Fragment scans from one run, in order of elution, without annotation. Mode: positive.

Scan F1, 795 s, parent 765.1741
No.	m/e	height %
1	167.058	32
2	299.063	31
3	300.063	30
4	301.062	25
5	361.034	26
6	602.021	24
7	677.968	24
8	695.978	44
9	763.182	100
10	765.175	40

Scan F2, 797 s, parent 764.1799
No.	m/e	height %
1	167.054	84
2	225.042	36
3	239.097	48
4	299.061	78
5	300.059	61
6	301.058	100
7	359.027	38
8	361.027	43
9	721.952	34
10	764.172	79

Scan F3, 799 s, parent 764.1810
No.	m/e	height %
1	167.056	82
2	168.056	45
3	239.094	57
4	241.090	38
5	299.062	88
6	300.062	38
7	301.059	100
8	359.028	59
9	361.028	74
10	764.173	87

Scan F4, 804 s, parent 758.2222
No.	m/e	height %
1	167.056	33
2	225.043	30
3	239.096	39
4	299.062	100
5	300.062	23
6	355.069	20
7	359.029	54
8	360.029	17
9	415.036	25
10	429.090	20

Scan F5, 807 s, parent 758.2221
No.	m/e	height %
1	167.055	46
2	225.043	31
3	239.095	57
4	299.062	100
5	300.060	22
6	355.070	24
7	359.028	51
8	360.032	18
9	415.036	29
10	429.089	15

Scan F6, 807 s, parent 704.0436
No.	m/e	height %
1	112.075	7
2	128.072	6
3	267.006	6
4	286.012	6
5	299.058	8
6	341.008	7
7	427.024	8
8	602.023	20
9	644.010	100
10	645.014	7

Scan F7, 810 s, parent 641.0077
No.	m/e	height %
1	238.075	20
2	239.078	19
3	321.124	17
4	481.996	16
5	508.863	16
6	517.999	26
7	533.657	16
8	602.016	100
9	641.010	19

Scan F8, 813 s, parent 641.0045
No.	m/e	height %
1	219.019	26
2	237.080	34
3	297.100	32
4	311.094	39
5	406.987	25
6	602.024	100

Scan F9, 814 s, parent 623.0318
No.	m/e	height %
1	331.953	12
2	393.970	22
3	413.975	17
4	415.972	14
5	455.986	20
6	475.993	20
7	477.989	38
8	540.005	100
9	558.017	32
10	623.032	81

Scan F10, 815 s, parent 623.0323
No.	m/e	height %
1	331.954	16
2	393.970	26
3	413.977	16
4	415.973	16
5	455.987	22
6	475.995	24
7	477.989	42
8	540.006	100
9	558.017	34
10	623.033	92

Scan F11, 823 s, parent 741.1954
No.	m/e	height %
1	167.055	39
2	225.044	27
3	239.095	45
4	281.050	17
5	299.061	100
6	300.061	28
7	301.058	25
8	355.073	15
9	359.026	64
10	415.039	21

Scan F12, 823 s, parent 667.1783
No.	m/e	height %
1	167.055	12
2	225.044	25
3	239.092	23
4	299.059	19
5	355.069	28
6	359.027	64
7	360.028	32
8	361.024	11
9	622.028	100
10	623.028	26

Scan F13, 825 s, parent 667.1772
No.	m/e	height %
1	167.057	14
2	225.042	27
3	239.097	26
4	285.007	24
5	299.059	20
6	359.026	97
7	360.027	19
8	429.085	18
9	622.026	100
10	623.033	25

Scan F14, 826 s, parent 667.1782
No.	m/e	height %
1	167.055	30
2	225.041	19
3	239.093	14
4	285.011	32
5	299.058	19
6	355.065	15
7	359.028	53
8	360.024	19
9	622.028	100
10	623.039	25

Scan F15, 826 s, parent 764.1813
No.	m/e	height %
1	225.043	32
2	239.095	32
3	299.061	100
4	300.059	33
5	301.060	34
6	356.070	34
7	357.070	39
8	359.029	37
9	361.026	58
10	764.183	74

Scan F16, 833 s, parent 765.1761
No.	m/e	height %
1	223.073	14
2	240.092	16
3	300.061	35
4	359.028	13
5	361.026	19
6	362.024	15
7	602.019	17
8	677.954	18
9	763.174	100
10	765.176	77

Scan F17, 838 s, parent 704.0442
No.	m/e	height %
1	277.175	6
2	299.046	7
3	302.055	6
4	355.060	17
5	356.068	6
6	372.102	7
7	518.004	7
8	602.028	13
9	644.012	100
10	645.014	19

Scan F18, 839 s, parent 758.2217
No.	m/e	height %
1	167.055	44
2	225.044	28
3	239.095	42
4	299.062	100
5	300.061	26
6	355.068	24
7	359.028	49
8	360.029	17
9	415.034	25
10	429.087	18

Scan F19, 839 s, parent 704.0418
No.	m/e	height %
1	299.058	7
2	301.200	7
3	305.018	6
4	359.028	6
5	582.011	9
6	610.077	8
7	622.015	6
8	644.017	100
9	645.015	11
10	646.072	6

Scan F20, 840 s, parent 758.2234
No.	m/e	height %
1	167.056	50
2	225.043	28
3	239.096	33
4	299.063	100
5	300.064	23
6	344.979	15
7	355.070	32
8	359.029	46
9	415.037	26
10	429.088	19

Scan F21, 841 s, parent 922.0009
No.	m/e	height %
1	112.078	7
2	218.122	8
3	293.202	7
4	301.140	8
5	306.130	7
6	613.139	7
7	622.022	15
8	644.010	9
9	729.962	8
10	922.009	100

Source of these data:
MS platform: maXis
Method: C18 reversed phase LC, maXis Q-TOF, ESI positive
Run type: blank
Title: 3D Atta texana fungus garden deconstruction - raw data
Tags: Atta texana, Fungus-growing Atta texana
